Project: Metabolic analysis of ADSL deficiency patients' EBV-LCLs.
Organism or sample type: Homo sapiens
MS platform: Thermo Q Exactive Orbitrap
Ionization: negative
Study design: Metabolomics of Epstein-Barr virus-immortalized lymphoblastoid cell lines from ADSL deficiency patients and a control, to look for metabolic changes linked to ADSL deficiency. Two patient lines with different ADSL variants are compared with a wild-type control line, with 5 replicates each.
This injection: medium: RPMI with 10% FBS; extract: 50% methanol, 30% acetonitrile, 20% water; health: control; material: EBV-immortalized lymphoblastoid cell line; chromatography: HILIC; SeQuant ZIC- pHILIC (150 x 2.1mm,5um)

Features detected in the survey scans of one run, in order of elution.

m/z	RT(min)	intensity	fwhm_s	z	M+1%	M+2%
206.950	18.69	2.5e5	50	-	-	-
120.972	18.69	2.1e5	29	-	-	-
410.825	18.69	6.4e4	18	-	-	-
352.865	18.69	5.8e4	29	-	-	-
143.108	18.71	9.2e5	36	-	-	-
102.056	18.71	6.1e5	13	-	-	-
350.871	18.71	2.3e5	15	-	-	-
219.186	18.71	8.3e4	45	-	-	-
355.873	18.71	8.1e4	15	-	-	-
456.835	18.71	7.2e4	24	-	-	-
73.030	18.73	4.1e5	65	-	-	-
416.843	18.73	2.4e5	17	-	-	-
522.807	18.73	6.5e4	19	-	-	-
405.847	18.73	5.8e4	18	-	-	-
372.861	18.75	6.5e4	5	-	-	-
129.092	18.77	4.9e5	20	-	-	-
125.900	18.77	1.2e5	8	-	-	-
375.870	18.82	6.0e4	19	-	-	-
367.882	18.84	5.9e4	31	-	-	-
408.856	18.84	5.9e4	23	-	-	-
80.917	18.86	2.2e5	22	-	-	-
506.833	18.88	7.9e4	43	-	-	-
121.030	18.90	8.0e5	84	-	-	-
102.056	18.90	5.4e5	11	-	-	-
73.030	18.90	3.7e5	14	-	-	-
123.902	18.90	3.4e5	33	-	-	-
125.900	18.90	1.1e5	18	-	-	-
400.869	18.92	2.9e5	56	-	-	-
440.861	18.92	1.0e5	46	-	-	-
347.886	18.92	8.4e4	28	-	-	-
344.878	18.94	9.5e4	69	-	-	-
115.040	18.96	3.8e5	14	-	-	-
85.030	18.99	2.8e5	32	-	-	-
80.917	18.99	2.2e5	11	-	-	-
123.946	18.99	1.9e5	8	-	-	-
114.934	18.99	1.2e5	5	-	-	-
272.884	18.99	1.1e5	5	-	-	-
84.009	19.01	7.7e5	24	-	-	-
129.092	19.09	4.9e5	10	-	-	-
114.938	19.09	7.8e4	33	-	-	-
397.860	19.11	6.8e4	48	-	-	-
78.919	19.13	2.0e5	32	-	-	-
394.851	19.13	1.8e5	300	-	-	-
364.874	19.13	8.3e4	43	-	-	-
288.887	19.13	7.9e4	130	-	-	-
99.009	19.15	5.9e4	66	-	-	-
291.896	19.18	1.1e5	73	-	-	-
84.009	19.22	7.3e5	50	-	-	-
146.966	19.22	3.5e5	69	-	-	-
101.981	19.22	8.2e4	85	-	-	-
156.943	19.24	7.0e5	8	-	-	-
129.092	19.24	4.9e5	15	-	-	-
115.040	19.24	3.8e5	6	-	-	-
125.900	19.24	9.7e4	40	-	-	-
98.025	19.26	3.4e5	68	-	-	-
96.960	19.28	9.7e4	184	-	-	-
219.187	19.28	9.0e4	38	-	-	-
118.009	19.28	6.0e4	207	-	-	-
73.030	19.30	3.7e5	17	-	-	-
80.917	19.30	2.4e5	28	-	-	-
180.958	19.30	8.5e4	156	-	-	-
143.108	19.32	8.6e5	13	-	-	-
125.900	19.32	1.1e5	42	-	-	-
156.943	19.35	6.3e5	29	-	-	-
434.844	19.35	9.9e4	110	-	-	-
196.936	19.35	8.7e4	165	-	-	-
370.873	19.35	5.9e4	80	-	-	-
500.815	19.37	6.5e4	92	-	-	-
115.040	19.43	3.7e5	12	-	-	-
115.004	19.43	6.9e4	24	-	-	-
95.980	19.45	2.7e5	28	-	-	-
78.919	19.45	2.4e5	46	-	-	-
80.012	19.47	3.5e5	94	-	-	-
78.959	19.47	1.1e5	162	-	-	-
129.092	19.52	4.8e5	9	-	-	-
143.108	19.58	8.6e5	9	-	-	-
91.040	19.58	3.2e5	65	-	-	-
246.930	19.58	7.0e4	198	-	-	-
129.092	19.60	4.7e5	20	-	-	-
219.164	19.62	7.1e4	13	-	-	-
123.947	19.65	5.8e5	5	-	-	-
143.916	19.65	4.4e5	12	-	-	-
117.929	19.65	4.2e5	5	-	-	-
195.906	19.65	4.1e5	8	-	-	-
114.934	19.65	1.9e5	5	-	-	-
192.911	19.65	1.6e5	5	-	-	-
99.926	19.65	1.3e5	14	-	-	-
118.927	19.65	1.1e5	5	-	-	-
196.903	19.65	7.9e4	13	-	-	-
95.980	19.67	2.7e5	22	-	-	-
143.108	19.69	8.3e5	23	-	-	-
87.009	19.69	2.5e5	46	-	-	-
102.056	19.73	5.9e5	33	-	-	-
105.936	19.75	4.3e5	26	-	-	-
73.030	19.77	3.5e5	26	-	-	-
114.938	19.77	8.8e4	23	-	-	-
115.040	19.79	3.7e5	26	-	-	-
219.164	19.82	7.2e4	74	-	-	-
73.030	19.86	3.5e5	14	-	-	-
308.883	19.92	6.3e4	63	-	-	-
78.919	19.96	2.0e5	60	-	-	-
102.056	19.98	5.2e5	22	-	-	-
129.092	20.01	5.1e5	23	-	-	-
125.900	20.01	9.9e4	34	-	-	-
266.929	20.01	5.8e4	160	-	-	-
156.943	20.09	6.2e5	19	-	-	-
121.030	20.18	7.9e5	25	-	-	-
84.009	20.18	6.5e5	31	-	-	-
73.030	20.18	3.6e5	14	-	-	-
143.108	20.20	8.7e5	23	-	-	-
158.944	20.22	1.0e5	223	-	-	-
134.986	20.24	8.5e4	159	-	-	-
156.943	20.28	5.9e5	27	-	-	-
102.056	20.28	5.4e5	4	-	-	-
115.040	20.28	3.7e5	23	-	-	-
172.970	20.30	1.3e5	158	-	-	-
121.030	20.33	7.7e5	18	-	-	-
129.092	20.33	4.7e5	10	-	-	-
74.994	20.39	1.8e5	162	-	-	-
99.009	20.39	6.1e4	31	-	-	-
120.972	20.45	3.5e5	149	-	-	-
175.061	20.45	1.5e5	61	-	-	-
114.938	20.45	8.2e4	14	-	-	-
219.186	20.45	8.1e4	94	-	-	-
144.975	20.47	8.9e5	36	-	-	-
125.900	20.52	1.1e5	61	-	-	-
222.915	20.56	2.9e5	185	-	-	-
328.880	20.56	2.1e5	315	-	-	-
115.004	20.56	5.9e4	54	-	-	-
200.958	20.58	7.3e4	151	-	-	-
191.056	20.60	7.0e4	69	-	-	-
95.980	20.64	2.9e5	214	-	-	-
85.030	20.64	2.8e5	27	-	-	-
191.020	20.69	2.3e5	158	-	-	-
193.072	20.69	1.2e5	54	-	-	-
114.938	20.69	9.0e4	23	-	-	-
115.040	20.71	3.8e5	31	-	-	-
262.908	20.71	2.1e5	289	-	-	-
114.952	20.73	6.9e4	106	-	-	-
133.014	20.73	5.9e4	33	-	-	-
215.093	20.75	6.2e4	24	-	-	-
102.056	20.77	5.4e5	41	-	-	-
170.102	20.79	9.2e4	37	-	-	-
134.961	20.81	2.6e5	161	-	-	-
147.030	20.81	1.4e5	71	-	-	-
219.167	20.81	6.2e4	23	-	-	-
98.025	20.86	3.4e5	47	-	-	-
156.943	20.88	5.3e5	32	-	-	-
73.030	20.88	3.9e5	38	-	-	-
85.030	20.90	3.0e5	171	-	-	-
123.947	20.92	7.8e5	5	-	-	-
105.936	20.92	4.3e5	55	-	-	-
117.929	20.92	4.2e5	6	-	-	-
195.906	20.92	3.6e5	6	-	-	-
114.934	20.92	2.0e5	6	-	-	-
99.926	20.92	1.8e5	6	-	-	-
118.927	20.92	1.2e5	6	-	-	-
192.911	20.92	9.8e4	6	-	-	-
272.884	20.92	8.1e4	6	-	-	-
196.903	20.92	6.9e4	5	-	-	-
122.994	20.96	6.5e4	36	-	-	-
80.917	21.01	2.5e5	18	-	-	-
146.966	21.01	1.8e5	12	-	-	-
102.056	21.03	5.7e5	5	-	-	-
200.986	21.05	7.2e4	50	-	-	-
129.092	21.07	5.1e5	42	-	-	-
91.040	21.09	3.3e5	59	-	-	-
84.009	21.11	6.7e5	13	-	-	-
73.030	21.11	3.6e5	8	-	-	-
143.916	21.15	4.1e5	15	-	-	-
80.917	21.15	3.5e5	8	-	-	-
123.947	21.15	1.0e5	6	-	-	-
190.016	21.15	6.7e4	13	-	-	-
115.040	21.18	3.6e5	18	-	-	-
144.976	21.20	8.5e5	11	-	-	-
125.900	21.20	1.5e5	41	-	-	-
219.187	21.22	8.5e4	15	-	-	-
115.004	21.22	6.3e4	18	-	-	-
129.092	21.28	4.9e5	14	-	-	-
219.166	21.30	7.3e4	15	-	-	-
125.900	21.32	1.8e5	13	-	-	-
121.030	21.35	8.1e5	54	-	-	-
84.009	21.35	6.6e5	12	-	-	-
102.056	21.35	6.3e5	20	-	-	-
80.917	21.35	3.6e5	64	-	-	-
78.919	21.35	3.3e5	37	-	-	-
224.916	21.41	1.1e5	133	-	-	-
73.030	21.47	3.4e5	9	-	-	-
143.108	21.49	9.3e5	70	-	-	-
129.092	21.49	5.1e5	9	-	-	-
264.909	21.49	7.5e4	136	-	-	-
96.970	21.52	8.9e5	22	-	-	-
102.056	21.52	6.5e5	9	1	6	-
222.765	21.54	6.3e5	10	-	-	-
178.815	21.54	5.5e5	9	-	-	-
224.763	21.54	4.8e5	9	-	-	-
115.040	21.54	3.9e5	24	-	-	-
98.025	21.54	3.7e5	40	-	-	-
176.817	21.54	3.6e5	9	-	-	-
220.767	21.54	2.5e5	11	-	-	-
